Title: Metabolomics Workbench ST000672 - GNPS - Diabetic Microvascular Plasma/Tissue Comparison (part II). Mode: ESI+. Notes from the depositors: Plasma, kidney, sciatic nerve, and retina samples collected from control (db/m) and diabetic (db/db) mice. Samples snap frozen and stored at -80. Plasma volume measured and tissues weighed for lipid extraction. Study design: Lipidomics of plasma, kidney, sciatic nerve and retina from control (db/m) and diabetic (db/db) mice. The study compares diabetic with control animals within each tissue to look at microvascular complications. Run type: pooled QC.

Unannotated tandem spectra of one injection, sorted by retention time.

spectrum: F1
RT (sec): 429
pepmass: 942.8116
264.268:170
282.280:21
292.121:40
504.518:23
516.514:63
534.524:999
552.537:288
811.615:29
942.824:21

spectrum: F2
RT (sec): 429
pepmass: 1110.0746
534.499:41
534.528:21
557.544:42
558.542:919
573.524:43
718.567:48
719.582:48
1110.077:999

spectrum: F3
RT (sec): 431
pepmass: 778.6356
295.320:21
308.303:24
385.274:343
386.277:612
387.281:459
389.305:126
390.277:57
392.293:244
393.296:323
394.298:172
509.284:46
510.290:42
635.535:34
636.542:44
637.551:999
720.585:26
760.550:73
776.082:31

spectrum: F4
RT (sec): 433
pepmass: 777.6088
294.316:47
295.320:35
307.301:45
308.304:41
385.275:876
386.278:999
392.294:602
393.297:494
508.283:66
509.287:93
635.539:40
636.544:559
759.551:95
775.082:35

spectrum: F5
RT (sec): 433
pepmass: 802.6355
184.074:144
385.273:196
418.310:95
661.553:73
742.505:23
744.589:999
759.520:34

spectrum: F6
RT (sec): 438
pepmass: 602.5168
88.113:999
89.071:38
123.119:68
212.128:118
325.009:73
529.467:140
529.505:234

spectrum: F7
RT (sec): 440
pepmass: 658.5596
227.178:21
293.226:64
311.238:110
313.274:999
385.275:146
623.503:142
641.515:198

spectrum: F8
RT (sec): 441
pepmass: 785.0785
146.983:162
184.073:168
579.536:337
580.533:70
601.516:686
602.520:111
725.509:999
726.505:184
726.538:36
762.596:130
763.601:112
764.600:43

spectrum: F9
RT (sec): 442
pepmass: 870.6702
184.073:101
685.612:85
785.580:35
810.574:54
811.599:30
812.617:999
834.498:21
870.671:264

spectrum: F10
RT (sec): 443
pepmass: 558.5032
285.242:156
313.272:245
341.305:31
523.473:999
541.407:171
541.486:55
558.502:99

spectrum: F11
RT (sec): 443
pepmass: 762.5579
86.098:45
125.000:113
166.063:25
184.073:999
184.857:60
184.963:63
185.067:38
185.169:52
478.329:28
506.360:20
510.355:23
524.371:65
579.534:34
760.169:209

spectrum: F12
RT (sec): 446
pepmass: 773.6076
184.072:142
579.536:18
601.513:31
605.550:20
631.564:48
632.569:594
725.505:59
762.597:370
763.604:30
773.601:999
